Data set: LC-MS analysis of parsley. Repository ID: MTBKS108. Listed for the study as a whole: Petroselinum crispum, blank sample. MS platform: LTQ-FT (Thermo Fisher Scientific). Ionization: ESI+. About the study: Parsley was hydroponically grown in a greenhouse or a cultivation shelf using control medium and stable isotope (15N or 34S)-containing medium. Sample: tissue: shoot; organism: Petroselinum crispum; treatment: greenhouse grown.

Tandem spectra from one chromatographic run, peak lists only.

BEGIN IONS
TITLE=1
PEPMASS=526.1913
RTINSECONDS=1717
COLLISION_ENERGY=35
292.104 6
319.062 7
336.192 5
343.138 6
345.059 6
349.250 62
350.252 100
360.748 6
364.045 13
394.025 7
407.407 15
408.133 20
432.407 6
445.305 10
482.250 5
490.436 8
508.131 48
516.765 9
END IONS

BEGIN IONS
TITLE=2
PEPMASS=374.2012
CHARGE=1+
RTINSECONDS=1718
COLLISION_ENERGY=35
195.017 100
356.049 7
356.960 27
END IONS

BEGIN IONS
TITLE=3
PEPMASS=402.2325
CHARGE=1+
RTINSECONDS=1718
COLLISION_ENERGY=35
195.067 100
END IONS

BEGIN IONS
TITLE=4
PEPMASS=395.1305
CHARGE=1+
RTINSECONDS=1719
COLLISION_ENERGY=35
231.239 15
232.063 5
233.069 16
246.815 4
248.063 32
249.078 4
265.038 100
266.107 39
376.268 8
377.378 7
386.369 7
END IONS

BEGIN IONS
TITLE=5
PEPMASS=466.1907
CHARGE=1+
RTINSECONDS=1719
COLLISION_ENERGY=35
305.122 10
320.198 8
349.097 20
392.033 100
423.199 5
431.146 5
449.339 6
END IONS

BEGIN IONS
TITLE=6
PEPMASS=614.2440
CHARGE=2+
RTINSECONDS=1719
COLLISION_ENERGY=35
173.153 12
215.079 29
233.016 26
250.960 100
263.045 20
268.443 13
269.156 19
280.866 14
305.094 25
323.052 23
341.108 14
358.980 22
376.976 21
394.770 32
413.021 91
430.748 12
595.662 30
596.327 57
END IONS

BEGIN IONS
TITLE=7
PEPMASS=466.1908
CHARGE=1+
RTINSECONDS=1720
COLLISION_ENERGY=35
305.040 4
349.117 15
392.005 100
431.200 9
449.081 19
END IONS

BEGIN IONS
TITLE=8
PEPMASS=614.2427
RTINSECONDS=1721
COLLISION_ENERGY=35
173.020 16
203.007 24
215.117 25
232.902 59
250.974 81
262.940 30
267.752 11
268.994 47
280.979 27
295.088 10
298.058 17
305.085 18
359.060 22
377.086 20
394.938 40
412.722 81
413.377 25
596.050 100
END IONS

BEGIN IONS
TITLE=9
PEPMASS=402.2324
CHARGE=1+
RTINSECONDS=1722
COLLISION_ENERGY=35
195.041 100
END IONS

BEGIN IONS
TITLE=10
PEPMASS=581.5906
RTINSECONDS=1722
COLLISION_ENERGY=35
166.019 100
167.088 40
239.056 74
240.177 28
252.768 32
283.323 56
385.365 26
393.061 24
414.179 24
418.221 35
449.088 29
455.390 25
463.080 96
534.993 42
542.950 27
563.041 87
564.304 33
565.251 28
END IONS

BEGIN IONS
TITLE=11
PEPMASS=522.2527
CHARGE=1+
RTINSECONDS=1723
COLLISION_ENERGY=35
195.111 100
356.928 7
360.242 10
END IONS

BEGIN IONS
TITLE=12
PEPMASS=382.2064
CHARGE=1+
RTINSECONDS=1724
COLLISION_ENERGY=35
111.106 9
136.957 11
149.142 11
167.067 54
216.978 12
218.144 19
219.148 29
220.152 100
221.157 10
234.107 7
253.142 34
292.888 9
309.720 15
323.007 4
328.324 15
346.244 8
347.077 10
364.044 43
END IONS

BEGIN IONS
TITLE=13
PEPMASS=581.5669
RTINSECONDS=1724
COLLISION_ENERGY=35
166.049 53
167.058 54
239.169 59
240.124 100
282.340 59
283.875 34
298.162 41
298.984 48
399.217 26
402.194 23
415.408 26
420.315 22
449.232 57
457.956 36
470.004 26
535.965 28
562.970 95
564.337 29
END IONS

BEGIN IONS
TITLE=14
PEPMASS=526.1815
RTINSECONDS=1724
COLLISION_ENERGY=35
167.093 38
343.183 13
347.238 15
349.157 20
350.302 100
360.778 21
364.117 26
377.914 16
379.114 35
397.199 70
408.092 49
414.776 22
434.303 22
451.328 16
490.259 42
506.344 15
508.230 49
509.491 25
END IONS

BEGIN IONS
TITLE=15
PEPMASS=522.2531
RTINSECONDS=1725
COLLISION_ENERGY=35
195.045 100
356.979 6
360.135 17
END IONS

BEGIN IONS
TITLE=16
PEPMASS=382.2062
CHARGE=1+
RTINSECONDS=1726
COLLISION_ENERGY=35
135.885 7
136.958 18
149.097 6
166.966 100
202.179 6
217.125 24
218.051 29
219.074 29
220.142 69
253.141 16
269.143 6
275.080 10
308.181 7
310.758 10
314.286 10
336.277 12
346.360 17
364.141 40
END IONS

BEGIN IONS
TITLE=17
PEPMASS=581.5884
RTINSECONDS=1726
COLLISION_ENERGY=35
166.202 15
166.982 12
239.076 100
240.047 73
253.043 15
282.757 28
283.910 10
299.018 13
416.311 9
435.320 13
448.855 17
460.952 8
463.532 6
500.167 8
520.322 10
562.988 12
564.105 10
572.987 9
END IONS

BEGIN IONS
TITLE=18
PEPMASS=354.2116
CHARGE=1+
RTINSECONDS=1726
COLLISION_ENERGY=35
169.963 15
216.267 12
221.930 8
245.815 19
251.958 15
257.925 100
263.771 9
268.047 22
279.330 9
294.045 15
296.362 10
307.892 9
313.186 9
318.873 11
324.039 9
325.779 14
336.206 75
336.999 14
END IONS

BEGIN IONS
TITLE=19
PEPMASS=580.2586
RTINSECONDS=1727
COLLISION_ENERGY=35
166.071 16
239.077 100
252.761 7
298.078 9
448.130 8
END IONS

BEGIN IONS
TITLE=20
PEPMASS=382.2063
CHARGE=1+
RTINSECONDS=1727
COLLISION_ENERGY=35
137.117 26
149.180 8
166.905 100
217.235 10
218.062 4
220.168 37
235.225 5
236.141 4
253.209 10
293.272 6
311.275 5
329.066 15
346.722 14
364.237 61
365.283 10
END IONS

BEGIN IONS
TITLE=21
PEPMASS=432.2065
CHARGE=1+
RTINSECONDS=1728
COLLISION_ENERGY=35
270.052 10
281.754 13
282.748 100
413.988 12
414.659 22
END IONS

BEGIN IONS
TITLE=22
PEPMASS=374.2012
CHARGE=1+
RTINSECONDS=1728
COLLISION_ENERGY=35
194.968 59
196.105 82
211.187 5
213.225 5
245.999 6
254.303 6
262.133 22
274.120 6
295.251 13
313.074 5
315.160 20
328.847 9
330.358 11
331.118 6
357.344 100
358.207 18
END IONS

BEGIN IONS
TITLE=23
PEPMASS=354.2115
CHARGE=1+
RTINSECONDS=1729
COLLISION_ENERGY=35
156.946 73
199.886 13
207.927 12
214.012 14
233.059 13
245.948 26
258.020 100
268.002 13
293.743 41
308.197 14
312.936 39
318.299 32
319.050 16
322.660 15
326.323 72
336.257 100
337.085 29
345.188 21
END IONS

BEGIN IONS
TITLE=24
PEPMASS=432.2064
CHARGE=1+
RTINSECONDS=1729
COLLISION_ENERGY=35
165.963 12
195.079 5
253.025 72
258.783 9
270.123 31
281.279 27
285.229 9
294.762 7
300.117 5
303.135 6
358.033 5
365.854 8
388.082 9
401.351 11
414.150 100
414.898 13
419.803 7
422.849 14
END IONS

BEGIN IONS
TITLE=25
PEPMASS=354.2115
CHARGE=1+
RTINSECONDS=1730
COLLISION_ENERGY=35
121.063 11
138.925 28
156.891 62
174.973 11
199.899 11
231.947 34
245.942 13
257.941 100
266.213 10
268.005 21
276.162 10
295.338 14
318.231 14
319.080 35
326.368 29
327.184 9
330.989 11
336.264 72
END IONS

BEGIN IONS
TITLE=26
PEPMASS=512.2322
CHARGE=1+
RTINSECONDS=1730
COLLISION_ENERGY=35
166.095 100
200.946 8
250.948 10
320.891 9
333.115 6
338.239 7
349.928 31
363.299 10
380.142 20
381.124 21
392.193 7
393.290 17
394.140 29
411.708 9
431.322 12
466.252 7
468.301 14
494.200 19
END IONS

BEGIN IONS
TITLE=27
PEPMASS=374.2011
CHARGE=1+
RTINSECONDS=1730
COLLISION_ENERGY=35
195.084 75
196.120 100
224.981 5
253.986 6
262.133 17
263.192 6
315.152 11
330.280 4
338.975 7
347.329 5
357.249 63
358.055 41
END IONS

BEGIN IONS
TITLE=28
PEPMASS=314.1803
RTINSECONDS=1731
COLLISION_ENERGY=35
136.124 11
147.070 8
151.957 9
168.105 13
185.220 9
203.029 12
250.844 8
254.187 8
268.203 6
269.272 8
277.937 16
282.295 9
285.112 8
286.293 25
296.087 100
297.028 89
300.109 14
305.358 10
END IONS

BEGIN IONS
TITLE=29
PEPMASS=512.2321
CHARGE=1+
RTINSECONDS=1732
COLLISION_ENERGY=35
166.037 100
201.029 10
247.122 6
286.207 5
288.136 5
308.349 8
350.282 30
364.050 7
365.033 5
367.168 5
393.686 8
394.297 10
446.841 8
453.953 6
466.447 4
494.331 25
END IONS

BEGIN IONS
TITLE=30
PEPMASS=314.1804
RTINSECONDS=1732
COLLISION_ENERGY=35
135.042 21
136.078 6
168.059 13
216.105 4
240.137 6
255.088 7
268.010 6
269.003 8
273.030 7
283.124 4
286.082 10
296.185 100
296.946 70
298.957 10
299.926 18
305.146 13
308.374 4
END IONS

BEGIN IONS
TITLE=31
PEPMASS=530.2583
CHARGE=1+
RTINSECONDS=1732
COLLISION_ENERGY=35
165.931 100
167.040 12
398.152 5
512.132 43
END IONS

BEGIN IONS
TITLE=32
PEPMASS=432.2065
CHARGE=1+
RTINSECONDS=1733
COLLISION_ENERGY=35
166.099 47
253.014 72
270.053 100
271.121 20
277.326 20
285.135 25
292.695 16
303.220 14
319.100 13
345.723 16
369.127 15
385.928 19
387.884 41
401.307 49
414.074 86
414.960 47
423.230 21
424.110 20
END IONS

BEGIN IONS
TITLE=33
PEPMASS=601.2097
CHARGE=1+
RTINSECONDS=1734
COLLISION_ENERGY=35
318.726 6
372.999 4
379.094 5
439.245 100
440.299 5
469.542 5
481.339 5
486.285 18
486.917 4
510.963 4
528.278 4
551.257 6
564.869 7
583.084 12
END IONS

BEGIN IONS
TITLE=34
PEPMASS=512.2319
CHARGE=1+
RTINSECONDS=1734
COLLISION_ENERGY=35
166.013 100
217.136 5
261.049 5
263.721 4
321.030 6
350.115 22
358.252 5
362.926 6
372.766 6
380.146 9
381.400 5
394.084 38
421.190 7
459.070 4
468.393 6
494.185 11
503.357 5
END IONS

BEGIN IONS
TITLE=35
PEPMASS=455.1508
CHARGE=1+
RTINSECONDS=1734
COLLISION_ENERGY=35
162.803 12
276.996 7
281.080 7
294.151 6
295.205 9
321.043 31
338.128 8
338.950 45
439.188 100
440.086 5
END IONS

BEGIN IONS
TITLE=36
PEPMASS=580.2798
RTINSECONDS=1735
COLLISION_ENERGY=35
239.170 100
401.051 5
END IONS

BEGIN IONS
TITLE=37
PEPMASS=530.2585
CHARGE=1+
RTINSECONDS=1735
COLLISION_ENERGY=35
166.030 100
167.037 11
236.870 6
398.132 4
401.697 5
412.192 6
512.280 26
END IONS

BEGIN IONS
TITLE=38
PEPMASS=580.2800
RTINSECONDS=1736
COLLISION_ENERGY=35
239.165 100
400.963 5
END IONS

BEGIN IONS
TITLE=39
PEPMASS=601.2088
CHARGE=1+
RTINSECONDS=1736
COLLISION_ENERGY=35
329.234 6
358.839 6
370.998 5
425.067 8
439.224 100
472.228 4
478.999 4
483.085 6
486.420 7
583.361 19
END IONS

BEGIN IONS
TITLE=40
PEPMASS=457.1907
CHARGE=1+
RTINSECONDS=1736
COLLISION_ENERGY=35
162.990 6
295.150 6
320.993 21
339.016 28
439.155 100
END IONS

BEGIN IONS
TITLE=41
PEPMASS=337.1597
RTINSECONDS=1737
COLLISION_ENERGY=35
208.010 12
319.083 24
320.113 100
END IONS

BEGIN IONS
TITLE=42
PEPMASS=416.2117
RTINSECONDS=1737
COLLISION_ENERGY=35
163.040 10
190.995 10
209.091 100
218.973 7
END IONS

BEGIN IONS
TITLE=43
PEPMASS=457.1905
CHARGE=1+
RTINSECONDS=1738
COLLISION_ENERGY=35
280.807 12
295.091 5
320.330 8
321.056 12
338.366 5
339.041 21
439.228 100
END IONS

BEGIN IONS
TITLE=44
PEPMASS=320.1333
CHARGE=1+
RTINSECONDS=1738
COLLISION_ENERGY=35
140.087 17
141.022 18
157.999 100
200.086 17
224.099 5
261.056 21
266.097 6
267.115 5
283.950 7
302.086 27
302.985 9
END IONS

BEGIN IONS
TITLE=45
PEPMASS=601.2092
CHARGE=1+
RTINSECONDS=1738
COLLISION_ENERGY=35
406.989 9
424.843 8
439.144 100
482.891 7
486.319 9
503.821 5
512.247 4
582.834 6
583.468 5
591.998 5
END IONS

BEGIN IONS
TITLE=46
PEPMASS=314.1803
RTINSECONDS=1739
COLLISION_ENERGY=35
134.905 26
135.949 7
166.163 5
181.966 6
227.905 5
248.197 4
254.105 9
266.113 6
268.161 5
269.204 11
271.073 6
272.981 17
286.238 17
296.125 100
296.966 85
299.134 12
300.162 14
305.206 14
END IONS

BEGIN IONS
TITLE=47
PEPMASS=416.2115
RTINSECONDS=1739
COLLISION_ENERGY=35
163.020 10
190.920 9
209.069 100
218.923 5
END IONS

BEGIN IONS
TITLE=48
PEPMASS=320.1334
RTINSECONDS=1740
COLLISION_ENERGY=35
108.994 5
140.012 15
140.974 34
158.075 100
200.046 22
224.040 5
261.122 27
266.010 5
266.973 8
284.091 5
302.114 29
302.929 16
END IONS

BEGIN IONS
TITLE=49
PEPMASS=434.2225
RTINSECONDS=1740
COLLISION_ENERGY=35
162.003 4
179.056 25
219.026 26
236.794 8
287.142 8
305.106 32
308.081 10
345.060 10
359.241 9
363.222 11
381.031 100
416.149 33
END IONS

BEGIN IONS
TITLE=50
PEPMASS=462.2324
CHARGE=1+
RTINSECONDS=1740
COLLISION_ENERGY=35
165.986 100
193.082 7
195.059 5
207.081 7
219.020 64
236.937 5
300.192 7
301.094 5
311.061 5
345.287 10
363.095 22
380.465 4
381.074 23
426.309 6
444.192 84
END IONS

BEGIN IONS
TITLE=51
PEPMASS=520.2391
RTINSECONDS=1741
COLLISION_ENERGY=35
165.059 53
166.030 100
298.125 9
400.890 4
402.034 12
476.202 5
502.224 9
END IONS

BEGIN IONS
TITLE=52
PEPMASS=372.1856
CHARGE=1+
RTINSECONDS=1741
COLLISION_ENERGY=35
124.882 13
161.001 18
164.895 22
165.981 14
190.216 12
210.104 13
211.142 28
252.146 11
260.231 25
273.140 23
296.104 18
313.054 22
327.004 17
328.885 16
343.209 16
355.115 100
355.926 30
363.810 47
END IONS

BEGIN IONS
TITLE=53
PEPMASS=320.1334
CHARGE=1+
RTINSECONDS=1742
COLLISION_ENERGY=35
108.959 10
139.936 18
141.013 76
156.872 7
157.963 100
200.017 15
223.997 5
261.185 35
266.040 5
267.069 24
284.034 7
302.145 59
303.047 47
END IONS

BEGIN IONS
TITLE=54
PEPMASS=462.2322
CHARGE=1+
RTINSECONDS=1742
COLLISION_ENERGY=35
134.923 4
166.083 100
193.094 8
195.086 6
207.025 9
219.025 44
236.978 7
345.194 10
362.718 5
380.962 24
444.139 59
END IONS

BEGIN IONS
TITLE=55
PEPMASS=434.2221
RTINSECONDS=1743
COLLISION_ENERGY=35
178.990 20
219.042 30
236.847 13
287.214 6
305.133 28
308.186 9
345.138 9
359.144 6
362.988 15
381.004 100
416.138 26
END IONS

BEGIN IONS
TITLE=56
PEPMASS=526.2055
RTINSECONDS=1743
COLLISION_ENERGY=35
166.213 26
271.194 4
349.219 51
350.171 100
353.025 12
364.213 8
371.843 8
392.234 4
407.470 7
408.121 55
425.786 9
438.259 4
482.262 9
490.211 6
497.359 6
507.799 14
508.412 30
END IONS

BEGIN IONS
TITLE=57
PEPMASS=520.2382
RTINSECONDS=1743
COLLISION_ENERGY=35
165.107 35
166.082 100
298.163 5
402.195 11
502.219 4
END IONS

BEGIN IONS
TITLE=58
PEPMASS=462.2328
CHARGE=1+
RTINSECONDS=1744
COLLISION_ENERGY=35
166.042 100
192.942 6
207.080 5
218.967 36
296.838 6
345.205 11
363.084 10
380.973 17
444.207 48
END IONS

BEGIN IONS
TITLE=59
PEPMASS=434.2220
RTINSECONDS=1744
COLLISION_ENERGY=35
178.965 17
219.120 31
236.250 4
237.023 11
287.122 8
305.074 27
308.091 5
345.119 11
359.243 5
363.129 15
381.180 100
416.156 41
END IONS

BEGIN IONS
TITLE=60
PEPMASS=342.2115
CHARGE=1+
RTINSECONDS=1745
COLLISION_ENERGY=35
116.914 10
134.994 100
295.910 5
296.807 32
324.032 15
324.961 5
END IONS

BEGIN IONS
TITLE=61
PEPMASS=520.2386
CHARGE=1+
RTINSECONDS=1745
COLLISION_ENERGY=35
164.940 17
166.060 100
298.171 6
335.226 5
388.133 7
402.063 11
445.233 6
502.205 17
END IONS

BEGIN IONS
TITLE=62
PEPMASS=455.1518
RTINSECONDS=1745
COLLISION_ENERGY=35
437.115 100
END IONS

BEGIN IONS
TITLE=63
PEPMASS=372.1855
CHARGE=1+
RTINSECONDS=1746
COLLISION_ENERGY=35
144.940 7
159.941 11
164.967 75
165.885 12
175.098 10
192.115 12
210.002 95
222.940 7
269.179 11
295.063 64
298.851 10
326.252 7
326.901 29
336.251 5
354.078 100
354.803 37
356.276 5
363.230 13
END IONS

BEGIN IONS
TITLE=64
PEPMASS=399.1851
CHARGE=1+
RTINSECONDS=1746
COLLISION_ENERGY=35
172.200 16
175.138 8
201.157 7
236.191 25
237.181 24
239.083 8
266.968 23
298.846 19
309.315 9
317.835 9
337.250 12
342.251 8
353.902 9
363.097 12
368.806 12
381.191 100
382.460 21
390.294 15
END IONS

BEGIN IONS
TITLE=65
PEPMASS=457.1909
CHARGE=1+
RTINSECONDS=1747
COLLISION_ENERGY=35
162.911 6
166.055 12
296.256 10
303.097 6
311.129 9
312.097 5
320.205 12
320.966 34
326.080 6
337.852 13
338.857 100
339.939 7
440.142 61
440.890 22
END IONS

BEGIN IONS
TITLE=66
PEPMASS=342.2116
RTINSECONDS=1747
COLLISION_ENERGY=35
116.910 11
134.927 100
162.933 4
180.083 4
296.675 37
299.914 5
324.109 16
END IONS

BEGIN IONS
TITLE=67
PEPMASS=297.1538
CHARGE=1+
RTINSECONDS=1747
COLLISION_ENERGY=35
182.120 8
251.116 50
261.140 16
262.135 12
279.069 100
280.145 5
END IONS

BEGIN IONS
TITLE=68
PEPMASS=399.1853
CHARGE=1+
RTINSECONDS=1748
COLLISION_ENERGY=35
172.033 6
236.144 15
236.990 29
296.852 4
327.273 20
337.357 4
351.102 4
361.426 7
363.158 6
380.062 9
381.268 100
382.323 13
END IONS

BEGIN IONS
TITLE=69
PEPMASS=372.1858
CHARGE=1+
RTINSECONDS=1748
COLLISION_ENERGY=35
146.925 13
160.081 14
164.985 100
166.069 42
175.187 6
193.025 6
210.090 50
222.871 17
253.960 7
258.889 14
294.926 69
297.220 12
299.056 10
321.354 10
326.985 41
350.292 7
354.097 92
354.905 44
END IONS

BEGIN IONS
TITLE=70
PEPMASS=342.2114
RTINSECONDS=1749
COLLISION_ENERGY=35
117.055 9
134.934 100
180.009 7
296.747 41
324.298 16
END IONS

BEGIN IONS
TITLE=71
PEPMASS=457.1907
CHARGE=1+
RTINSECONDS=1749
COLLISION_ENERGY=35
162.804 5
165.989 11
278.206 8
279.227 4
296.090 12
311.167 8
312.117 6
320.343 26
320.977 46
326.199 8
338.020 14
338.891 100
339.917 6
440.243 88
441.111 19
END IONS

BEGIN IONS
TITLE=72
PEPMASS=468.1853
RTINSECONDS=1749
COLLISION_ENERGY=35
156.043 10
163.080 6
166.019 100
251.030 6
252.032 24
265.003 8
270.102 9
271.101 17
288.103 18
289.107 25
306.157 19
339.201 9
350.125 12
378.139 5
392.999 23
423.907 8
436.287 6
449.963 39
END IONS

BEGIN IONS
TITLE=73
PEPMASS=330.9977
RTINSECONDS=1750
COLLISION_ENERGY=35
167.984 8
169.075 11
185.124 8
213.077 31
216.128 5
253.062 9
271.783 6
285.107 6
288.125 4
289.796 100
312.115 36
313.136 19
322.158 4
END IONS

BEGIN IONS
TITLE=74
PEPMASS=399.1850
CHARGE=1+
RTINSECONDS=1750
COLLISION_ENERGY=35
236.167 9
237.159 26
244.175 9
250.130 16
265.835 8
266.933 13
270.200 10
278.172 8
281.020 11
295.936 7
312.931 12
328.193 9
341.150 8
353.095 12
368.062 10
381.131 100
381.969 18
390.265 18
END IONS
